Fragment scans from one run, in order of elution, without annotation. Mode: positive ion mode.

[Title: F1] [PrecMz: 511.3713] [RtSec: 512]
# mass/charge;rel. int.
509.370;1000
311.284;42
339.320;36
312.303;33
234.088;32
183.116;32
229.137;32
202.027;30
123.119;27
393.170;27
265.170;26
278.213;25
221.133;24
281.157;24
351.835;24
233.131;24
310.111;23
155.138;23
132.088;22
214.125;22
275.269;22
508.568;22
325.206;21
508.398;21
301.305;21
211.161;20
355.801;20
403.131;20

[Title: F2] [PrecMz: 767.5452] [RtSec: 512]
# mass/charge;rel. int.
309.276;1000
601.448;849
765.539;567
764.495;436
222.989;398
181.084;285
237.109;259
146.113;256
471.260;244
237.155;238
505.268;238
200.132;233
310.283;233
602.461;230
97.061;218
167.116;218
177.101;215
193.146;215
264.845;207
337.235;207
338.300;207
486.261;204
511.307;201
139.068;198
127.147;195
281.114;195
368.078;195
415.219;192

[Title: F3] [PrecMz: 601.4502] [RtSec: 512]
# mass/charge;rel. int.
601.450;1000
599.434;138

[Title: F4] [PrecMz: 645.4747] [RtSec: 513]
# mass/charge;rel. int.
643.449;1000
645.468;802
283.261;83
359.190;34
216.138;26
289.103;26
311.298;26
312.287;26
129.090;25
307.253;25
151.097;24
197.109;23
614.452;23
309.275;23
397.171;23
480.272;22
213.136;21
209.053;21
241.182;21
248.161;20
315.012;20
333.026;20
178.119;20

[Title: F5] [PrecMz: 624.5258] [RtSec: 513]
# mass/charge;rel. int.
622.035;1000
540.015;154
539.976;105
558.028;61
477.998;54
393.980;49
557.976;37
476.002;37
477.952;36
331.958;29
413.950;27
455.996;25
475.961;25
415.982;25
413.981;24
331.935;23
351.972;23
541.008;22

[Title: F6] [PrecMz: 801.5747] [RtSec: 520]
# mass/charge;rel. int.
366.327;1000
799.527;707
365.320;610
367.331;312
798.570;207
798.513;199
184.064;180
133.078;165

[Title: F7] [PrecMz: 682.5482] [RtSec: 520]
# mass/charge;rel. int.
339.329;1000
339.287;326
340.331;209
341.337;29
133.087;23

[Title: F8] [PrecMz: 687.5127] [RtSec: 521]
# mass/charge;rel. int.
687.515;1000
340.337;18
685.492;16
341.342;12
339.331;10
340.299;6
341.295;5

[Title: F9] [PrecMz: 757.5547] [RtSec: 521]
# mass/charge;rel. int.
366.358;1000
365.358;855
366.315;781
367.366;621
755.555;407
755.451;239
133.084;222
365.306;218
367.330;214

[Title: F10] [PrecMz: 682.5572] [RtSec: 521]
# mass/charge;rel. int.
339.322;1000
340.329;255
133.082;45
143.108;40
341.333;35
310.279;33
309.260;25
309.281;24
679.494;24
311.285;23

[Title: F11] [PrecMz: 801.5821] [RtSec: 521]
# mass/charge;rel. int.
799.521;1000
799.556;943
132.105;112
365.316;94
283.270;80
797.509;80
184.070;70
319.126;68
417.088;68
163.111;67
199.175;67
309.264;67
798.562;67
231.093;66
301.131;66
325.287;65
339.336;64
228.199;63
269.163;63
397.259;55
308.241;54
367.278;54
379.098;53
191.079;52
731.483;52
797.581;52
291.187;51
441.285;51

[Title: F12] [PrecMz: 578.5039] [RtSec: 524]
# mass/charge;rel. int.
339.310;1000
365.317;383
340.320;206
153.128;147
284.265;139
308.195;120
309.289;117
264.286;114
283.263;111
284.804;109
107.043;105
136.060;103
543.436;103
149.130;102
219.093;100
297.284;95
323.234;95
187.130;91
298.278;91
223.197;89
559.451;88
279.219;86
339.255;86
340.242;86
366.364;83
135.961;81
243.095;81
173.124;80

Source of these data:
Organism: Actinomycetes
Preparation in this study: Actinomycete culture extracts (ethyl acetate, DCM/MeOH and other fractions); UltiMate 3000 UPLC with Bruker Maxis Q-TOF, ESI.
Data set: T ISH SEVEN STRAIN MODELLING
